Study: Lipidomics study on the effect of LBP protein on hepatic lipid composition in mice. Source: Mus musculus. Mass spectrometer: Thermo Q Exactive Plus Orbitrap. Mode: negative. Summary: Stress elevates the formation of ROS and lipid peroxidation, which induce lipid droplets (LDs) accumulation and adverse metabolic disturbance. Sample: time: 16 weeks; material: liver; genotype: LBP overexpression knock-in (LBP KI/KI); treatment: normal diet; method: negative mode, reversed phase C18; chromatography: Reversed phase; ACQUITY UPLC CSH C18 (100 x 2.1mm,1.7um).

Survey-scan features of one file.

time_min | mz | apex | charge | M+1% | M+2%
14.46 | 788.5376 | 5.2e4 | - | - | -
14.51 | 887.7178 | 7.9e4 | 1 | 47 | -
14.53 | 827.3861 | 5.3e4 | 1 | 62 | -
14.55 | 214.9924 | 4.2e4 | - | - | -
14.58 | 527.3556 | 4.3e4 | - | - | -
14.60 | 520.8325 | 9.4e4 | - | - | -
14.60 | 260.7701 | 5.6e4 | - | - | -
14.60 | 394.8506 | 5.0e4 | - | - | -
14.60 | 716.8378 | 4.5e4 | - | - | -
14.67 | 442.8914 | 3.0e5 | - | - | -
14.67 | 682.6320 | 2.2e5 | 1 | 48 | -
14.67 | 466.8390 | 7.1e4 | - | - | -
14.69 | 764.5388 | 3.9e5 | 1 | 45 | -
14.69 | 498.8462 | 6.0e4 | - | - | -
14.72 | 802.5545 | 2.0e5 | - | - | -
14.72 | 376.9010 | 9.7e4 | - | - | -
14.72 | 720.6483 | 9.3e4 | - | - | -
14.72 | 352.7052 | 4.5e4 | - | - | -
14.74 | 398.8522 | 8.6e4 | - | - | -
14.76 | 306.9171 | 3.4e5 | - | - | -
14.76 | 296.8883 | 8.8e4 | - | - | -
14.79 | 728.5521 | 1.6e5 | - | - | -
14.79 | 400.9067 | 1.3e5 | - | - | -
14.79 | 308.9140 | 1.3e5 | - | - | -
14.79 | 580.8633 | 7.8e4 | - | - | -
14.79 | 357.8755 | 6.1e4 | - | - | -
14.79 | 392.8932 | 5.8e4 | - | - | -
14.79 | 595.8558 | 4.3e4 | - | - | -
14.81 | 462.8753 | 3.1e5 | - | - | -
14.81 | 730.5512 | 2.1e5 | - | - | -
14.81 | 648.6257 | 1.7e5 | - | - | -
14.81 | 793.5487 | 1.4e5 | - | - | -
14.81 | 783.5196 | 1.2e5 | - | - | -
14.81 | 808.6073 | 8.7e4 | - | - | -
14.81 | 656.8109 | 8.7e4 | - | - | -
14.81 | 388.8235 | 7.5e4 | - | - | -
14.81 | 537.8974 | 7.2e4 | - | - | -
14.81 | 914.7808 | 6.7e4 | - | - | -
14.81 | 265.9489 | 6.0e4 | - | - | -
14.81 | 513.3402 | 5.1e4 | - | - | -
14.81 | 312.8735 | 4.5e4 | - | - | -
14.81 | 322.8916 | 4.5e4 | - | - | -
14.83 | 374.9042 | 2.9e5 | - | - | -
14.83 | 444.8882 | 1.1e5 | - | - | -
14.83 | 724.7986 | 7.7e4 | - | - | -
14.83 | 241.1791 | 7.3e4 | - | - | -
14.83 | 411.8785 | 6.2e4 | - | - | -
14.83 | 562.8215 | 5.5e4 | - | - | -
14.83 | 639.8531 | 5.4e4 | - | - | -
14.83 | 534.8262 | 5.2e4 | - | - | -
14.83 | 458.8629 | 5.1e4 | - | - | -
14.85 | 578.8661 | 2.3e5 | - | - | -
14.85 | 452.8457 | 1.1e5 | - | - | -
14.85 | 507.8728 | 8.6e4 | - | - | -
14.85 | 432.8625 | 8.0e4 | - | - | -
14.85 | 404.8794 | 7.5e4 | - | - | -
14.85 | 249.9621 | 6.5e4 | - | - | -
14.85 | 704.8102 | 5.6e4 | - | - | -
14.85 | 526.8655 | 5.0e4 | - | - | -
14.85 | 392.8356 | 4.9e4 | - | - | -
14.85 | 434.8596 | 4.8e4 | - | - | -
14.85 | 374.8309 | 4.3e4 | - | - | -
14.87 | 279.8548 | 6.3e4 | - | - | -
14.87 | 266.0190 | 4.6e4 | - | - | -
14.87 | 454.8441 | 4.4e4 | - | - | -
14.90 | 367.9041 | 2.9e5 | - | - | -
14.90 | 228.9011 | 4.5e4 | - | - | -
14.92 | 862.6052 | 8.4e4 | - | - | -
14.92 | 396.8906 | 4.8e4 | - | - | -
14.94 | 588.8207 | 1.2e5 | - | - | -
14.94 | 472.8306 | 8.2e4 | - | - | -
14.94 | 364.8753 | 7.0e4 | - | - | -
14.94 | 1419.9253 | 5.6e4 | 1 | 120 | -
14.94 | 493.8500 | 4.4e4 | - | - | -
14.97 | 214.9924 | 5.9e4 | - | - | -
14.99 | 526.8506 | 5.7e4 | - | - | -
15.01 | 1446.9441 | 2.2e5 | 1 | 51 | 15
15.04 | 1469.9365 | 1.2e5 | 1 | 77 | -
15.04 | 1467.9223 | 7.9e4 | 1 | 96 | -
15.04 | 366.8724 | 4.6e4 | - | - | -
15.04 | 392.8536 | 4.2e4 | - | - | -
15.06 | 698.6192 | 2.4e5 | - | - | -
15.06 | 502.8468 | 4.7e4 | - | - | -
15.08 | 686.6190 | 2.4e5 | - | - | -
15.08 | 439.8855 | 1.2e5 | - | - | -
15.08 | 256.8612 | 4.7e4 | - | - | -
15.10 | 1517.9390 | 1.3e5 | - | - | -
15.10 | 688.6168 | 9.5e4 | - | - | -
15.15 | 822.5808 | 9.2e4 | - | - | -
15.15 | 740.6734 | 5.1e4 | - | - | -
15.17 | 298.8853 | 5.9e4 | - | - | -
15.17 | 1369.9105 | 4.3e4 | - | - | -
15.20 | 698.6190 | 3.1e5 | 1 | 42 | 39
15.20 | 725.6380 | 1.2e5 | - | - | -
15.22 | 380.7117 | 2.1e5 | - | - | -
15.24 | 469.1074 | 6.2e4 | - | - | -
15.26 | 1395.9249 | 2.8e5 | 1 | 89 | 40
15.26 | 1417.9061 | 1.1e5 | 1 | 93 | -
15.29 | 211.8809 | 3.5e5 | - | - | -
15.29 | 262.8781 | 1.6e5 | - | - | -
15.29 | 1493.9375 | 1.2e5 | 1 | 73 | -
15.29 | 888.5278 | 6.1e4 | - | - | -
15.31 | 1511.9099 | 2.8e5 | 1 | 95 | 37
15.31 | 579.2383 | 6.1e4 | - | - | -
15.31 | 845.4788 | 6.1e4 | - | - | -
15.31 | 1503.8812 | 5.9e4 | - | - | -
15.31 | 262.8047 | 5.7e4 | - | - | -
15.31 | 214.9531 | 5.0e4 | - | - | -
15.31 | 273.1326 | 4.2e4 | - | - | -
15.33 | 1581.9023 | 7.2e4 | - | - | -
15.33 | 215.0638 | 5.9e4 | - | - | -
15.33 | 315.8313 | 5.8e4 | - | - | -
15.36 | 457.3142 | 1.1e5 | - | - | -
15.36 | 275.1482 | 4.7e4 | - | - | -
15.36 | 1638.8536 | 4.6e4 | - | - | -
15.36 | 245.1013 | 4.4e4 | - | - | -
15.38 | 1547.8775 | 1.7e5 | 1 | 81 | 27
15.38 | 1531.9053 | 1.4e5 | - | - | -
15.38 | 1533.9197 | 7.1e4 | - | - | -
15.38 | 281.1739 | 6.3e4 | - | - | -
15.38 | 329.2312 | 6.2e4 | - | - | -
15.38 | 1614.8643 | 5.6e4 | - | - | -
15.38 | 207.1008 | 5.5e4 | - | - | -
15.38 | 265.1545 | 4.2e4 | - | - | -
15.40 | 723.4747 | 2.6e5 | 2 | 78 | -
15.40 | 362.8729 | 2.3e5 | 1 | 30 | -
15.40 | 361.9887 | 1.9e5 | 2 | 45 | -
15.40 | 362.2394 | 1.8e5 | - | - | -
15.40 | 232.9295 | 1.8e5 | - | - | -
15.40 | 390.8673 | 1.5e5 | 1 | 30 | -
15.40 | 298.8526 | 1.5e5 | - | - | -
15.40 | 267.1417 | 1.1e5 | - | - | -
15.40 | 469.0181 | 1.0e5 | - | - | -
15.40 | 299.8733 | 1.0e5 | - | - | -
15.40 | 313.8364 | 9.8e4 | - | - | -
15.40 | 241.1426 | 9.7e4 | - | - | -
15.40 | 202.0128 | 8.6e4 | - | - | -
15.40 | 1486.9139 | 8.2e4 | - | - | -
15.40 | 390.9041 | 7.9e4 | - | - | -
15.40 | 229.9353 | 7.3e4 | - | - | -
15.40 | 362.0024 | 7.0e4 | - | - | -
15.40 | 214.9516 | 6.5e4 | - | - | -
15.40 | 228.1586 | 5.9e4 | - | - | -
15.40 | 404.9194 | 5.3e4 | - | - | -
15.40 | 376.8885 | 5.2e4 | - | - | -
15.40 | 214.9888 | 5.1e4 | - | - | -
15.40 | 367.7356 | 4.7e4 | - | - | -
15.40 | 285.1323 | 4.3e4 | - | - | -
15.40 | 292.0427 | 4.2e4 | - | - | -
15.42 | 1605.9141 | 2.3e5 | 1 | 105 | 49
15.42 | 1615.8645 | 1.0e5 | 1 | 63 | -
15.42 | 1527.8933 | 1.0e5 | 1 | 123 | 82
15.42 | 1673.8975 | 9.5e4 | 1 | 86 | -
15.42 | 1553.9024 | 7.5e4 | - | - | -
15.42 | 1599.8869 | 6.4e4 | 1 | 118 | -
15.42 | 215.1634 | 6.2e4 | - | - | -
15.42 | 1555.9095 | 5.9e4 | - | - | -
15.42 | 257.8173 | 5.8e4 | - | - | -
15.42 | 527.3556 | 5.7e4 | - | - | -
15.42 | 1596.8794 | 5.6e4 | 1 | 104 | -
15.42 | 303.1427 | 5.3e4 | - | - | -
15.42 | 300.2605 | 4.6e4 | - | - | -
15.42 | 339.1976 | 4.3e4 | - | - | -
15.45 | 301.5420 | 2.4e5 | - | - | -
15.45 | 254.7728 | 2.2e5 | - | - | -
15.45 | 223.0264 | 1.1e5 | - | - | -
15.45 | 887.5254 | 8.4e4 | - | - | -
15.45 | 215.0237 | 7.3e4 | - | - | -
15.45 | 215.0668 | 6.1e4 | - | - | -
15.45 | 344.7110 | 5.6e4 | - | - | -
15.47 | 264.7647 | 3.4e5 | - | - | -
15.47 | 446.6370 | 3.3e5 | 1 | 19 | 71
15.47 | 266.7624 | 1.4e5 | - | - | -
15.47 | 491.3561 | 1.1e5 | 1 | 35 | -
15.47 | 587.6870 | 1.1e5 | - | - | -
15.47 | 358.6980 | 1.0e5 | - | - | -
15.47 | 243.1220 | 7.5e4 | - | - | -
15.47 | 270.7989 | 5.8e4 | - | - | -
15.49 | 1554.9072 | 8.7e4 | - | - | -
15.49 | 1631.9279 | 6.4e4 | - | - | -
15.49 | 1520.9567 | 5.9e4 | - | - | -
15.49 | 225.0747 | 4.3e4 | - | - | -
15.51 | 1563.9422 | 1.4e5 | 1 | 72 | 51
15.51 | 524.8452 | 5.4e4 | - | - | -
15.54 | 804.5695 | 1.8e5 | 1 | 43 | -
15.54 | 722.6625 | 1.4e5 | - | - | -
15.54 | 588.8221 | 6.7e4 | - | - | -
15.54 | 322.9021 | 5.0e4 | - | - | -
15.56 | 1435.9562 | 1.4e5 | 1 | 86 | -
15.56 | 325.8600 | 5.9e4 | - | - | -
15.56 | 724.8683 | 5.7e4 | - | - | -
15.56 | 534.8263 | 5.7e4 | - | - | -
15.56 | 315.8312 | 5.4e4 | - | - | -
15.56 | 571.8661 | 5.1e4 | - | - | -
15.56 | 604.8688 | 4.8e4 | - | - | -
15.58 | 520.9067 | 3.3e5 | 1 | 11 | -
15.58 | 310.9288 | 2.3e5 | - | - | -
15.58 | 442.8911 | 2.1e5 | - | - | -
15.58 | 588.8945 | 1.9e5 | - | - | -
15.58 | 598.8498 | 1.1e5 | - | - | -
